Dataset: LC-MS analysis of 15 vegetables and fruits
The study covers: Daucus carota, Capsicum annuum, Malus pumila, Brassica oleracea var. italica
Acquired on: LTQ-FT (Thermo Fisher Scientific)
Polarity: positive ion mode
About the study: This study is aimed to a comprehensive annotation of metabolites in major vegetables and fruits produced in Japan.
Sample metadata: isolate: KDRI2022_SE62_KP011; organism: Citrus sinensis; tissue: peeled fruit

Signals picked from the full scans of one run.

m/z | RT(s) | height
613.694 | 26 | 1.5e3
562.953 | 40 | 1.0e3
1120.618 | 49 | 1.0e3
670.708 | 58 | 8.5e2
745.540 | 60 | 8.6e2
748.646 | 64 | 2.1e3
846.068 | 69 | 1.0e3
839.152 | 71 | 9.5e2
562.073 | 79 | 8.9e2
751.785 | 81 | 1.2e3
670.711 | 92 | 9.0e2
749.428 | 92 | 7.7e2
615.794 | 100 | 1.4e3
959.682 | 116 | 1.5e3
673.224 | 117 | 3.2e3
614.742 | 119 | 2.9e3
562.952 | 122 | 8.8e2
964.833 | 123 | 1.9e3
613.694 | 123 | 1.4e3
847.072 | 125 | 1.4e3
962.243 | 129 | 1.6e3
748.646 | 131 | 2.0e3
1120.620 | 131 | 1.0e3
967.423 | 134 | 1.5e3
962.253 | 139 | 1.5e3
846.070 | 140 | 1.1e3
562.954 | 140 | 9.6e2
612.648 | 145 | 2.5e3
747.093 | 147 | 2.3e3
613.691 | 153 | 1.3e3
673.223 | 155 | 3.4e3
839.166 | 162 | 1.1e3
674.486 | 164 | 1.5e3
671.967 | 173 | 2.1e3
846.077 | 173 | 1.2e3
747.093 | 182 | 2.1e3
967.425 | 182 | 1.6e3
613.693 | 185 | 1.5e3
964.828 | 187 | 2.0e3
750.207 | 193 | 2.8e3
1127.660 | 204 | 9.2e2
670.709 | 209 | 7.9e2
843.101 | 214 | 2.3e3
1124.118 | 214 | 1.2e3
747.089 | 217 | 2.2e3
674.482 | 217 | 1.6e3
749.421 | 219 | 6.8e2
749.437 | 226 | 7.0e2
562.957 | 232 | 1.1e3
747.092 | 239 | 2.3e3
610.567 | 242 | 1.6e3
959.680 | 242 | 1.2e3
749.414 | 248 | 6.6e2
967.429 | 251 | 1.3e3
751.771 | 260 | 1.1e3
748.644 | 268 | 2.0e3
839.171 | 268 | 9.0e2
846.084 | 276 | 1.1e3
670.715 | 276 | 8.9e2
562.955 | 279 | 1.1e3
1105.755 | 284 | 9.6e2
843.096 | 309 | 1.8e4
610.567 | 309 | 1.3e4
615.794 | 309 | 1.1e4
614.740 | 313 | 2.4e4
154.990 | 313 | 8.0e3
303.003 | 313 | 7.4e3
839.163 | 313 | 7.1e3
1127.631 | 313 | 5.4e3
750.202 | 321 | 2.3e4
224.011 | 321 | 1.9e4
614.332 | 321 | 1.5e4
751.771 | 321 | 9.5e3
207.159 | 324 | 7.9e3
847.071 | 327 | 8.9e3
748.643 | 331 | 1.6e4
964.828 | 331 | 1.6e4
670.708 | 331 | 9.0e3
199.029 | 334 | 1.3e4
391.283 | 339 | 2.2e4
612.645 | 343 | 1.7e4
168.065 | 343 | 4.3e3
613.691 | 347 | 1.1e4
967.421 | 347 | 1.1e4
959.668 | 347 | 1.0e4
199.988 | 351 | 3.4e4
751.779 | 351 | 8.0e3
847.058 | 367 | 7.2e3
962.242 | 372 | 1.3e4
1120.619 | 372 | 8.9e3
249.206 | 383 | 2.9e4
749.423 | 383 | 5.0e3
227.982 | 386 | 2.3e4
612.646 | 390 | 1.5e4
217.179 | 394 | 3.3e3
250.209 | 397 | 4.9e3
843.096 | 401 | 1.6e4
198.185 | 401 | 1.5e4
615.787 | 401 | 8.3e3
266.232 | 401 | 7.3e3
303.003 | 405 | 5.0e3
324.206 | 413 | 4.3e4
304.892 | 413 | 2.9e3
750.204 | 417 | 1.8e4
964.823 | 417 | 1.2e4
962.247 | 428 | 1.1e4
176.013 | 428 | 7.0e3
959.671 | 436 | 8.7e3
745.539 | 439 | 5.1e3
243.086 | 439 | 4.4e3
615.792 | 443 | 9.0e3
195.087 | 446 | 1.3e4
437.345 | 446 | 6.5e3
751.769 | 446 | 6.0e3
392.287 | 462 | 5.9e3
253.086 | 462 | 4.3e3
303.003 | 466 | 3.6e3
846.063 | 470 | 8.0e3
235.169 | 470 | 5.5e3
959.681 | 481 | 7.9e3
325.113 | 492 | 3.6e3
964.829 | 506 | 1.1e4
839.150 | 514 | 6.5e3
392.286 | 514 | 5.3e3
436.341 | 517 | 1.9e4
287.221 | 517 | 6.2e3
1124.118 | 522 | 7.4e3
325.210 | 534 | 1.1e4
274.006 | 534 | 7.7e3
670.708 | 534 | 5.6e3
959.685 | 538 | 7.5e3
745.542 | 538 | 4.9e3
535.352 | 538 | 4.5e3
253.085 | 538 | 2.3e3
279.159 | 555 | 4.4e3
243.000 | 580 | 1.1e5
243.997 | 580 | 1.1e5
539.930 | 580 | 7.5e4
146.030 | 583 | 7.9e4
959.671 | 589 | 1.2e5
368.607 | 589 | 1.2e5
846.062 | 589 | 1.2e5
259.974 | 589 | 1.0e5
555.913 | 589 | 9.7e4
839.172 | 593 | 1.2e5
218.983 | 593 | 1.2e5
371.957 | 593 | 1.0e5
749.418 | 593 | 8.4e4
194.059 | 593 | 7.8e4
676.373 | 593 | 6.7e4
553.908 | 596 | 1.2e5
167.013 | 596 | 1.2e5
234.961 | 596 | 8.4e4
324.206 | 616 | 3.6e4
249.206 | 616 | 2.0e4
199.988 | 621 | 1.6e4
198.185 | 621 | 1.5e4
279.202 | 631 | 1.1e5
293.218 | 631 | 1.1e5
309.165 | 635 | 4.8e4
306.986 | 647 | 1.2e5
287.162 | 647 | 4.3e4
864.599 | 656 | 1.2e5
442.796 | 656 | 1.2e5
671.546 | 660 | 3.1e4
672.647 | 664 | 1.0e5
358.834 | 668 | 1.0e5
274.873 | 668 | 9.4e4
673.651 | 668 | 9.2e4
651.792 | 673 | 9.0e4
653.791 | 673 | 5.5e4
368.585 | 681 | 1.1e5
493.181 | 697 | 1.0e5
555.142 | 700 | 6.5e4
448.165 | 703 | 9.7e4
587.057 | 706 | 9.7e4
560.180 | 709 | 8.8e4
222.097 | 712 | 7.4e4
489.191 | 714 | 1.1e5
364.100 | 721 | 1.1e5
207.133 | 724 | 1.2e5
104.070 | 724 | 8.0e4
422.132 | 724 | 7.4e4
611.602 | 724 | 4.8e4
220.081 | 735 | 7.4e4
322.149 | 738 | 9.5e4
248.112 | 738 | 3.7e4
361.136 | 741 | 1.2e5
309.129 | 743 | 7.0e4
284.080 | 745 | 9.0e4
234.097 | 748 | 9.7e4
517.178 | 748 | 9.0e4
198.098 | 748 | 6.1e4
475.174 | 752 | 9.1e4
749.424 | 755 | 9.6e4
973.321 | 755 | 8.9e4
145.049 | 755 | 7.0e4
1105.730 | 758 | 1.1e5
846.076 | 762 | 9.7e4
259.081 | 762 | 7.1e4
